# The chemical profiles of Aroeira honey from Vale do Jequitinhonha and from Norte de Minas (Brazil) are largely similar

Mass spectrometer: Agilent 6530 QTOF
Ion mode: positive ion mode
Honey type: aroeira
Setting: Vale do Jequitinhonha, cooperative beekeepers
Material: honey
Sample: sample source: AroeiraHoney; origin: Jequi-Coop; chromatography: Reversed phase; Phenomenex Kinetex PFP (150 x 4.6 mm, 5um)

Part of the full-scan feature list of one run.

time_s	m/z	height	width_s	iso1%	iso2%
455	367.101	5.6e3	5	19	-
456	520.204	7.3e3	7	29	-
462	300.181	1.5e4	3	25	6
462	294.135	4.6e3	9	-	-
462	340.140	1.1e5	10	18	-
462	358.151	5.8e4	11	18	4
462	380.132	6.5e3	9	-	-
463	381.145	4.4e3	75	-	-
464	220.134	7.1e3	7	24	-
464	105.070	6.2e3	4	-	-
464	367.101	4.6e3	12	22	-
466	322.129	5.0e3	11	24	-
466	529.154	5.5e3	4	23	-
467	360.107	1.0e4	5	22	-
468	261.132	1.7e4	11	16	3
471	227.126	5.4e3	5	12	-
472	118.066	9.0e3	4	-	-
472	157.077	5.0e3	4	-	-
477	289.119	5.1e3	4	-	-
478	337.141	4.0e3	18	-	-
478	121.064	2.0e4	4	11	-
478	105.070	1.7e4	4	-	-
478	119.072	7.9e3	4	-	-
478	103.055	7.5e3	4	13	-
478	123.081	6.4e3	4	11	-
478	120.056	4.2e3	4	-	-
478	108.058	4.2e3	5	-	-
479	137.060	3.4e5	4	9	1
479	150.092	3.3e5	4	10	1
479	179.071	2.1e5	4	10	1
479	133.065	1.0e5	4	12	-
479	109.065	6.2e4	4	9	-
479	135.080	5.1e4	4	9	-
479	161.060	4.3e4	4	16	-
479	196.098	2.1e4	4	12	-
479	118.066	2.1e4	4	-	-
479	118.042	6.2e3	4	-	-
479	108.057	4.7e3	5	-	-
479	107.050	4.2e3	4	-	-
479	360.107	5.6e3	5	22	-
479	240.062	5.2e3	5	17	-
482	529.154	1.0e4	4	25	9
482	272.093	4.3e3	4	-	-
485	469.132	5.4e3	4	28	-
485	192.103	8.6e3	4	14	-
486	121.051	8.9e3	33	-	-
486	132.081	4.8e3	5	15	-
487	367.102	6.8e3	9	19	-
487	132.045	6.2e3	4	-	-
487	245.100	5.8e3	13	-	-
489	242.944	6.1e3	568	-	-
495	389.179	8.1e3	4	18	-
496	349.140	3.3e4	7	22	5
496	367.151	3.3e4	7	22	-
496	229.098	4.6e3	8	-	-
496	389.132	4.1e3	7	23	-
497	299.104	2.2e4	4	16	-
497	323.161	1.9e4	12	-	-
498	190.123	1.1e4	6	20	-
499	236.129	8.6e3	5	18	-
501	265.109	7.9e3	3	16	-
503	232.134	5.3e3	28	27	-
505	305.156	2.8e4	5	15	4
507	227.126	6.8e3	5	11	-
507	190.123	4.4e3	4	-	-
509	371.169	4.7e3	4	-	-
510	317.114	8.8e3	8	24	-
510	319.130	1.8e4	4	22	-
511	299.103	1.2e4	4	22	-
516	144.081	1.3e5	4	12	-
516	143.073	2.5e4	4	-	-
516	117.060	7.3e3	3	-	-
516	243.045	6.4e3	4	10	-
516	345.145	5.8e3	4	21	-
516	160.077	5.6e3	4	-	-
516	190.123	4.3e3	4	19	-
516	188.071	4.7e5	4	12	1
516	146.060	1.3e5	4	10	1
516	159.092	4.6e4	4	12	-
516	132.081	4.1e4	4	12	-
516	118.065	3.9e4	4	11	-
516	170.060	2.7e4	4	12	-
516	130.065	1.7e4	4	16	-
516	142.065	1.3e4	4	-	-
516	205.098	9.9e3	4	17	-
516	115.055	6.4e3	4	-	-
517	249.061	5.3e3	5	-	-
517	160.093	4.8e3	5	-	-
517	120.081	9.0e3	4	15	-
519	227.125	6.5e3	4	-	-
519	317.114	1.0e4	5	23	-
520	331.130	1.1e4	4	20	-
520	384.157	7.2e3	5	31	-
520	324.135	5.5e3	4	23	-
521	389.179	7.2e3	5	-	-
523	275.147	5.5e3	7	-	-
524	259.108	5.3e3	4	19	-
525	289.119	1.1e5	4	17	-
527	293.100	5.8e3	4	-	-
530	227.126	5.4e4	4	12	2
